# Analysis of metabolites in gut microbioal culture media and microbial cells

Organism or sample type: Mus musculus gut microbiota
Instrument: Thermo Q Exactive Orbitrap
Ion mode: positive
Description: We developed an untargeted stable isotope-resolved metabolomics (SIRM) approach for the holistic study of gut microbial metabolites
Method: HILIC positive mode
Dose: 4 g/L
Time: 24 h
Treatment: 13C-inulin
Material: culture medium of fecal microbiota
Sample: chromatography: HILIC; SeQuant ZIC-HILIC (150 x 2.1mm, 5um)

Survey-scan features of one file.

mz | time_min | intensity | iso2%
154.0974 | 3.86 | 2.2e6 | -
128.1071 | 3.86 | 2.2e6 | -
280.1931 | 3.86 | 2.2e6 | -
254.1494 | 3.86 | 2.2e6 | -
141.1021 | 3.86 | 2.1e6 | -
129.1023 | 3.86 | 2.1e6 | -
410.2305 | 3.86 | 2.1e6 | -
129.0754 | 3.86 | 2.1e6 | -
153.1021 | 3.86 | 2.1e6 | -
131.0718 | 3.86 | 2.1e6 | -
447.2261 | 3.86 | 2.1e6 | -
165.1386 | 3.86 | 2.1e6 | -
72.0555 | 3.86 | 2.0e6 | -
309.1835 | 3.86 | 2.0e6 | -
411.2595 | 3.86 | 1.9e6 | -
398.2578 | 3.86 | 1.9e6 | -
155.1178 | 3.86 | 1.9e6 | -
303.1333 | 3.86 | 1.8e6 | -
342.2017 | 3.86 | 1.7e6 | -
202.1435 | 3.86 | 1.6e6 | -
385.2437 | 3.86 | 1.6e6 | -
124.0870 | 3.86 | 1.6e6 | -
71.0522 | 3.86 | 1.6e6 | -
328.1860 | 3.86 | 1.6e6 | -
130.1137 | 3.86 | 1.6e6 | -
314.1703 | 3.86 | 1.5e6 | -
144.0330 | 3.86 | 1.5e6 | -
439.2905 | 3.86 | 1.5e6 | -
249.1342 | 3.86 | 1.5e6 | -
209.1281 | 3.86 | 1.5e6 | -
111.0555 | 3.86 | 1.5e6 | -
322.1754 | 3.86 | 1.5e6 | -
149.0709 | 3.86 | 1.4e6 | -
203.1212 | 3.86 | 1.4e6 | -
455.3266 | 3.86 | 1.3e6 | -
171.0768 | 3.86 | 1.2e6 | -
139.0865 | 3.86 | 1.2e6 | -
300.1913 | 3.86 | 1.2e6 | -
144.0654 | 3.86 | 1.2e6 | -
491.2859 | 3.86 | 1.1e6 | -
635.3374 | 3.86 | 1.1e6 | -
182.0810 | 3.86 | 1.0e6 | -
136.0756 | 3.86 | 1.0e6 | -
207.1239 | 3.86 | 9.9e5 | -
156.1017 | 3.86 | 9.1e5 | -
302.1494 | 3.86 | 8.3e5 | -
165.0683 | 3.88 | 8.2e6 | -
593.3322 | 3.88 | 7.7e6 | -
410.3256 | 3.88 | 7.1e6 | -
417.1897 | 3.88 | 5.6e6 | -
201.1231 | 3.88 | 4.9e6 | -
194.0665 | 3.88 | 4.7e6 | -
183.1126 | 3.88 | 4.7e6 | -
428.1499 | 3.88 | 4.3e6 | -
163.0615 | 3.88 | 4.1e6 | -
285.1118 | 3.88 | 4.0e6 | -
433.1643 | 3.88 | 3.9e6 | -
426.3204 | 3.88 | 3.7e6 | -
247.1107 | 3.88 | 3.5e6 | -
419.2052 | 3.88 | 3.4e6 | -
415.1739 | 3.88 | 3.3e6 | -
591.3168 | 3.88 | 3.0e6 | -
174.1125 | 3.88 | 3.0e6 | -
246.0902 | 3.88 | 2.8e6 | -
354.1441 | 3.88 | 2.7e6 | -
308.1712 | 3.88 | 2.3e6 | -
373.2728 | 3.88 | 2.3e6 | -
239.1499 | 3.88 | 2.1e6 | -
378.2016 | 3.88 | 2.0e6 | -
120.0557 | 3.88 | 2.0e6 | -
753.3211 | 3.88 | 1.9e6 | -
387.2333 | 3.88 | 1.7e6 | -
311.1988 | 3.88 | 1.5e6 | -
152.0705 | 3.88 | 1.4e6 | -
384.2140 | 3.88 | 1.4e6 | -
397.2075 | 3.88 | 1.3e6 | -
268.1286 | 3.88 | 1.0e6 | -
129.0659 | 3.88 | 9.7e5 | -
233.1492 | 3.91 | 7.5e6 | 9
171.1490 | 3.91 | 7.0e6 | -
170.0810 | 3.91 | 6.8e6 | -
164.0649 | 3.91 | 6.7e6 | -
178.1078 | 3.91 | 6.2e6 | -
445.2580 | 3.91 | 5.8e6 | -
293.1538 | 3.91 | 5.3e6 | -
286.1755 | 3.91 | 5.1e6 | -
143.0814 | 3.91 | 3.7e6 | -
276.1701 | 3.91 | 2.7e6 | -
291.1469 | 3.91 | 2.6e6 | -
300.1548 | 3.91 | 2.5e6 | -
199.1438 | 3.91 | 2.5e6 | -
190.0531 | 3.91 | 2.2e6 | -
246.1992 | 3.91 | 2.0e6 | -
192.0597 | 3.91 | 2.0e6 | -
302.1162 | 3.91 | 1.9e6 | -
292.1503 | 3.91 | 1.8e6 | -
240.1341 | 3.91 | 1.8e6 | -
251.0480 | 3.91 | 1.6e6 | -
559.3075 | 3.91 | 1.6e6 | -
494.2927 | 3.91 | 1.4e6 | -
